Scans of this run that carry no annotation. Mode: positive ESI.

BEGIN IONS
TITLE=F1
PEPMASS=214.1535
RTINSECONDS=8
84.0777 6
85.0374 18
113.0306 53
113.9473 6
127.0822 47
155.0755 40
172.0990 10
172.1346 6
172.9802 13
197.1202 100
END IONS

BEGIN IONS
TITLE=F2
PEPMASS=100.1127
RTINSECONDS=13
53.0416 2
55.0562 91
59.0590 3
83.0841 66
100.1098 100
END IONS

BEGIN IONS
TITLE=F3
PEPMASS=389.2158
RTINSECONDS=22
112.8955 7
150.9771 9
166.9500 12
257.1737 7
290.9399 6
291.1176 14
306.9135 19
307.0903 100
351.0956 5
389.2100 44
END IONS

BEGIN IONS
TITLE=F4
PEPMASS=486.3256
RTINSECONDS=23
112.8957 12
133.0858 20
207.9884 10
208.0120 21
305.9975 10
437.2060 14
451.2623 15
469.3033 19
477.8353 35
486.3323 100
END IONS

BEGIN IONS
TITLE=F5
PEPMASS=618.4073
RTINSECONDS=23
89.0609 48
133.0845 57
136.9391 59
234.9126 45
316.9192 59
422.8623 43
520.8432 100
569.2735 52
585.6490 45
609.9240 43
END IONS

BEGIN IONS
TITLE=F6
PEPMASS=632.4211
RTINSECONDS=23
89.0603 48
133.0855 53
136.9405 49
166.9495 51
234.9166 67
308.8479 62
316.9193 68
338.8584 63
534.8106 100
599.6658 68
END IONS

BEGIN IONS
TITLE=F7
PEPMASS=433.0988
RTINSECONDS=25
136.9396 64
138.9382 41
176.8752 6
234.9166 61
236.9153 81
332.8948 27
334.8928 100
335.1227 71
351.0968 90
433.0997 56
END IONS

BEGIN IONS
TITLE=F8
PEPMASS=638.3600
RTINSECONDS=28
251.0648 1
252.0709 1
409.1621 1
425.1358 13
426.1386 14
428.1360 1
454.1721 1
588.2999 1
636.3141 1
638.3600 100
END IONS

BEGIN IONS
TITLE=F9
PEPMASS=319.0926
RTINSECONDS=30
94.9318 3
136.9421 6
138.9380 15
218.9448 5
220.9395 6
234.9190 3
236.9166 6
274.9109 4
302.1668 5
319.0962 100
END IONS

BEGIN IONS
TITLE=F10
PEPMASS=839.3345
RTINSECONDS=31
425.1343 39
453.1648 100
839.3325 12
END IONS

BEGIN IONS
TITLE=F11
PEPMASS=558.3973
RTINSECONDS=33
89.0619 25
133.0853 21
143.1177 20
145.1226 37
159.1377 37
189.1467 24
191.1271 23
203.1630 41
541.3936 100
549.8880 89
END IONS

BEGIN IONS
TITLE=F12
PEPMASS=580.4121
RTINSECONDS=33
89.0610 3
133.0845 3
145.1216 3
159.1380 2
177.1122 2
189.1482 2
191.1275 2
203.1641 3
571.9014 13
580.4108 100
END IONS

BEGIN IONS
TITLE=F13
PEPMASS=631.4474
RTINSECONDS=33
89.0609 2
133.0857 3
159.1369 2
177.1108 2
191.1272 2
203.1631 2
453.1628 3
622.9345 9
623.4351 2
631.4452 100
END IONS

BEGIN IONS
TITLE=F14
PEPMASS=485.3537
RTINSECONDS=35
59.0531 5
89.0597 5
133.0859 6
145.1223 6
147.1038 4
159.1360 7
177.1106 4
191.1238 5
476.8383 35
485.3521 100
END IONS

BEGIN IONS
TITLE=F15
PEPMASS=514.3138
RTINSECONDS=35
83.0876 2
100.1136 17
119.0857 9
135.0802 2
203.1659 1
281.1364 2
415.2083 16
497.3671 3
505.8587 1
514.3138 100
END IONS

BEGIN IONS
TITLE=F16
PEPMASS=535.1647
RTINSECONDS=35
414.2547 2
437.1877 4
453.1649 100
500.3291 15
518.3408 5
535.1588 10
END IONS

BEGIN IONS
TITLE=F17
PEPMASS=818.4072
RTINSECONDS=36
119.0858 12
135.0806 3
281.1371 5
387.1788 26
404.2043 14
415.2097 100
432.2361 48
818.4038 28
END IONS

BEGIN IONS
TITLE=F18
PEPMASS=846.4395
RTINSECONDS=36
119.0861 13
135.0808 5
281.1379 10
295.1167 3
397.1995 3
415.2085 100
432.2354 45
846.4347 18
END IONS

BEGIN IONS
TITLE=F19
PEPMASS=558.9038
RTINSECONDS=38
89.0616 5
133.0870 6
145.1230 6
159.1375 7
177.1103 4
203.1615 5
541.3870 12
549.8868 4
550.3860 16
558.8999 100
END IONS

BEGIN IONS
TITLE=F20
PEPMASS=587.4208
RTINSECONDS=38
59.0548 2
89.0619 3
133.0844 3
145.1224 2
159.1374 3
203.1643 4
437.1915 5
578.9079 15
579.4123 3
587.4200 100
END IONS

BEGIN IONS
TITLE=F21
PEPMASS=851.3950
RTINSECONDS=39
437.1904 100
851.3932 20
END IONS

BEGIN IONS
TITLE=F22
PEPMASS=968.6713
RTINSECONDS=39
553.3329 22
554.3346 27
968.6678 100
END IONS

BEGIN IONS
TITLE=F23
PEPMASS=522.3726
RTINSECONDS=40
89.0613 6
133.0865 4
145.1237 3
159.1374 4
177.1112 4
191.1272 3
437.1964 3
513.8564 24
514.3617 4
522.3699 100
END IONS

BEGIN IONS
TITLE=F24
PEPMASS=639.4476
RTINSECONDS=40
89.0627 2
133.0870 2
145.1232 2
159.1357 2
177.1100 2
189.1469 2
225.1964 17
453.1645 4
630.9395 6
639.4440 100
END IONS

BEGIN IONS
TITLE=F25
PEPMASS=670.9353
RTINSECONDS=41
89.0621 4
145.1248 3
415.2105 7
437.1940 6
453.1592 6
455.1512 4
609.0309 3
611.1433 5
665.4609 4
670.9354 100
END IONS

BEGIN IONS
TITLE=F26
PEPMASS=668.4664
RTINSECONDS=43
89.0610 2
133.0858 3
145.1224 2
159.1383 2
177.1097 1
191.1288 1
203.1644 1
415.2114 1
659.9537 5
668.4645 100
END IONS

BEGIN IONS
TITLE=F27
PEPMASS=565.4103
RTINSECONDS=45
89.0623 3
133.0878 2
145.1225 3
147.1013 2
159.1376 4
191.1292 2
203.1632 3
509.2160 2
556.8933 13
565.4062 100
END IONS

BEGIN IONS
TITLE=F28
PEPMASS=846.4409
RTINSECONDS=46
119.0863 9
135.0808 3
281.1383 7
415.2094 100
432.2364 23
846.4358 11
END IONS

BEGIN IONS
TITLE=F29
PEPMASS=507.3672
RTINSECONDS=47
59.0534 3
89.0610 4
133.0883 4
145.1210 3
159.1397 4
191.1244 4
339.2508 4
451.1605 7
498.8530 25
507.3645 100
END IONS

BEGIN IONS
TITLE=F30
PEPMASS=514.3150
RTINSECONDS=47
83.0868 3
100.1137 33
119.0862 13
135.0801 3
281.1383 3
415.2104 28
454.1622 3
497.3667 7
505.8615 6
514.3138 100
END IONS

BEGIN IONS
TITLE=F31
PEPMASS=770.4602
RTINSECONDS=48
283.1683 25
339.2311 100
415.2103 7
770.4570 90
END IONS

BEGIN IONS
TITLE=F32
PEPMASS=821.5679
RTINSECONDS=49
145.1204 9
159.1369 11
189.1468 5
203.1630 8
407.1785 87
437.1910 100
453.1641 68
804.5676 19
END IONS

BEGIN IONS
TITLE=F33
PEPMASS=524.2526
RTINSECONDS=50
331.1290 13
377.0920 5
387.1927 8
395.1003 20
433.1532 8
451.1631 100
507.2225 6
524.2534 14
END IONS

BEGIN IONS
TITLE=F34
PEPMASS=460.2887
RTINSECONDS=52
119.0867 19
135.0816 8
171.1033 3
229.1433 5
257.1754 7
281.1370 5
309.1719 2
415.2103 34
425.2341 4
443.2630 100
END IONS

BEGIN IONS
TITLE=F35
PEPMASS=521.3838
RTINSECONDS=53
59.0538 5
89.0616 4
133.0868 4
159.1394 6
448.1753 4
459.1754 7
504.2362 16
512.8687 35
513.3660 3
521.3813 100
END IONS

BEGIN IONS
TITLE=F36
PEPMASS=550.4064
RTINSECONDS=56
59.0515 5
145.1214 4
147.1019 4
159.1359 6
203.1653 5
361.2734 5
515.3597 6
541.8852 27
542.4017 4
550.4028 100
END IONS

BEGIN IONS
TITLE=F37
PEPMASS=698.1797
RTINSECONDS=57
521.1362 12
594.1677 16
638.1555 100
656.1619 9
698.1757 53
END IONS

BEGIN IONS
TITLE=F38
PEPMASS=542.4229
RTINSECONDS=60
59.0523 2
115.1121 2
159.1379 4
173.1550 4
184.0740 4
217.1775 3
230.2472 24
525.1789 5
525.3969 18
542.4224 100
END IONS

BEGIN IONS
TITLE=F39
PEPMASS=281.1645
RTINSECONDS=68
57.0727 5
121.0299 4
122.0323 6
123.0338 4
149.0233 61
150.0267 84
151.0290 100
206.0878 6
207.0912 13
281.1627 37
END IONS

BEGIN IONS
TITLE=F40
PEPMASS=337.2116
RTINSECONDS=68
59.0637 100
119.0820 4
133.0659 4
159.1161 3
236.1378 2
281.1548 3
337.2144 84
END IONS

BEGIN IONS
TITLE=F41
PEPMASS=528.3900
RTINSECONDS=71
59.0522 4
147.1044 4
159.1378 5
339.2926 8
387.2811 8
475.3760 6
493.3961 7
511.3924 17
519.8791 26
528.3922 100
END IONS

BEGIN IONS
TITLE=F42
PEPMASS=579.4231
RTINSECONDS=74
59.0525 2
145.1242 2
159.1370 3
173.1501 2
203.1629 3
452.1707 4
519.2922 2
570.9117 13
571.4088 4
579.4234 100
END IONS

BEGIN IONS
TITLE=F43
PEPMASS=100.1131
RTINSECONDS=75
53.0413 3
55.0577 93
58.0670 3
59.0691 5
83.0872 70
100.1134 100
END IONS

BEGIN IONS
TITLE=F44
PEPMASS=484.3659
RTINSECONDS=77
263.2335 12
389.3409 13
403.3550 56
413.3375 39
421.3725 22
431.3499 70
449.3592 85
467.3727 100
475.8521 23
484.3659 63
END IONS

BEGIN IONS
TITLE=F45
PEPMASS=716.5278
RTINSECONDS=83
100.1131 6
133.0854 3
483.2458 3
542.3235 21
543.3046 2
616.1803 6
617.1704 18
656.1147 3
699.4620 3
716.5284 100
END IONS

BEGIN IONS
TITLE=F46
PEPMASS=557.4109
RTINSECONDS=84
344.2653 4
380.2861 4
392.3602 7
458.4035 3
468.3889 6
486.4026 6
504.4110 30
522.4205 100
540.4316 33
548.8992 5
END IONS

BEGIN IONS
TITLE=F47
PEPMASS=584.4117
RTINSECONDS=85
100.1133 8
503.4036 2
513.4286 2
521.4122 5
525.2242 9
539.4291 2
549.4553 2
566.3906 5
567.4651 3
584.4059 100
END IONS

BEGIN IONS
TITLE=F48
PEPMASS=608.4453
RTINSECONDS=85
159.1383 4
520.3346 14
521.3413 24
548.3279 4
549.2374 4
555.4351 4
573.4489 6
591.4299 4
599.9306 11
608.4429 100
END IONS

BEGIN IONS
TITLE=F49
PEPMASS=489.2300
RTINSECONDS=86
59.0637 19
105.0721 8
317.1764 5
416.2150 6
418.3947 9
472.2753 6
472.2883 6
472.3004 21
472.3913 7
489.2257 100
END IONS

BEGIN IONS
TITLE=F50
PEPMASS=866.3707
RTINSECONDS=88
521.1357 6
594.1682 15
638.1566 87
656.1718 10
866.3629 100
END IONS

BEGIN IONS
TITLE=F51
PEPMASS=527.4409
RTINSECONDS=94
59.0636 17
367.1878 4
467.1567 6
467.1893 4
468.2513 3
469.3205 3
486.2936 5
491.3098 17
510.4207 3
527.4370 100
END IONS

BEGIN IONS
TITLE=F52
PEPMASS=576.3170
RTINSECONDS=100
100.1103 10
104.1084 8
183.0401 13
228.9988 31
435.1707 86
459.2451 46
477.2149 98
518.3202 100
559.2888 18
576.3254 76
END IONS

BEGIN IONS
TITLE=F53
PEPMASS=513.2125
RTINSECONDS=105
250.9835 12
393.1780 2
457.1497 100
478.3922 2
496.4019 5
513.2113 49
END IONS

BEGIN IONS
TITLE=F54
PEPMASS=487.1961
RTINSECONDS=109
171.1398 1
181.1614 1
219.0536 12
353.1268 12
406.3860 3
434.3620 4
443.3198 1
443.3355 2
470.3887 9
487.1978 100
END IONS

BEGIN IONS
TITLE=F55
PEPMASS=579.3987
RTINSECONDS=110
59.0639 1
88.1126 3
298.2711 1
299.2764 1
337.2104 2
355.2152 13
436.1698 1
519.3129 1
577.5304 1
579.3950 100
END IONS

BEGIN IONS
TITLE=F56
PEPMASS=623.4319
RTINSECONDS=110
104.1070 2
184.0762 4
341.1814 4
343.1905 100
522.3442 5
522.3758 3
585.4118 3
END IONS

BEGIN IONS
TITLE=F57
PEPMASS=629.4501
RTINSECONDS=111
325.2116 9
349.2086 100
485.2617 19
509.2859 11
535.3144 9
544.3363 48
569.3344 4
594.4792 5
594.4919 4
612.4954 6
END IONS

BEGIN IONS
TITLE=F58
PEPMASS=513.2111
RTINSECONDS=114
457.1501 100
513.2140 34
END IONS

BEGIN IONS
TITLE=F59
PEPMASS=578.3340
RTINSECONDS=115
88.1133 29
229.0009 4
435.1686 16
457.2045 2
491.2353 4
505.1820 2
517.1611 2
518.2504 2
533.2922 2
578.3314 100
END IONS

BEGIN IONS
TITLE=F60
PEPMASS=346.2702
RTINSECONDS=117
98.9840 16
174.9911 11
176.9904 8
251.0024 6
252.9958 9
298.3112 7
329.0030 43
329.0856 5
329.2471 3
346.2697 100
END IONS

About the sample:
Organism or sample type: Homo sapiens
Sample: clinical group: Sudden Infant Death Syndrome; material: postmortem serum; method: positive mode
Study: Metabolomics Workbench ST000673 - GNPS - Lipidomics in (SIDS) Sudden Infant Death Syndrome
